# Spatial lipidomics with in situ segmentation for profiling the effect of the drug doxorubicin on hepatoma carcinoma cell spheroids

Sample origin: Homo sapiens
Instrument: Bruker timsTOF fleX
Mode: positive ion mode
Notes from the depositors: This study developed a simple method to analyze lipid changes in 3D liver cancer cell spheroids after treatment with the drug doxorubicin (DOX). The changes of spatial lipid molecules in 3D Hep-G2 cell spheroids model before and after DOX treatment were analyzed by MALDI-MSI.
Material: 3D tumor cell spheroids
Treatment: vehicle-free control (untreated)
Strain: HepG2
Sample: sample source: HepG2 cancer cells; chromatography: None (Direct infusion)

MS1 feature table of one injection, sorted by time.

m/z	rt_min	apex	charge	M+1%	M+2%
273.035	3.71	2.0e4	1	17	-
184.070	3.71	1.1e4	1	8	-
361.967	3.73	6.3e3	1	39	9
184.070	3.73	1.8e4	-	-	-
357.973	3.74	5.0e3	-	-	-
395.111	3.74	1.8e4	1	15	-
366.104	3.74	1.1e4	-	-	-
732.544	3.74	6.8e3	1	45	25
760.575	3.74	6.4e3	1	45	14
786.591	3.76	6.1e3	1	44	-
782.557	3.76	5.0e3	-	-	-
706.529	3.76	5.2e3	-	-	-
733.547	3.76	4.7e3	1	54	-
273.035	3.76	1.6e4	1	19	-
361.967	3.76	5.3e3	1	38	-
184.070	3.76	2.3e4	1	8	-
760.575	3.77	1.4e4	1	45	14
732.544	3.77	1.0e4	-	-	-
273.035	3.79	1.6e4	1	15	3
457.014	3.80	5.8e3	-	-	-
273.035	3.80	1.4e4	1	16	-
395.111	3.80	9.2e3	-	-	-
361.967	3.80	5.2e3	1	37	-
184.070	3.80	1.1e4	-	-	-
361.967	3.80	7.0e3	-	-	-
732.545	3.80	6.6e3	-	-	-
760.575	3.80	5.8e3	1	43	-
261.084	3.81	6.5e3	1	8	5
457.013	3.81	5.7e3	-	-	-
381.813	3.83	2.6e4	-	-	-
495.707	3.83	2.0e4	-	-	-
364.810	3.83	7.3e3	-	-	-
246.806	3.83	5.6e3	-	-	-
250.915	3.83	4.8e3	-	-	-
433.233	3.84	6.0e3	1	33	9
361.967	3.84	8.6e3	1	37	7
357.973	3.84	5.8e3	1	28	-
361.967	3.86	5.8e3	-	-	-
357.972	3.86	5.2e3	1	26	-
184.070	3.87	2.4e4	-	-	-
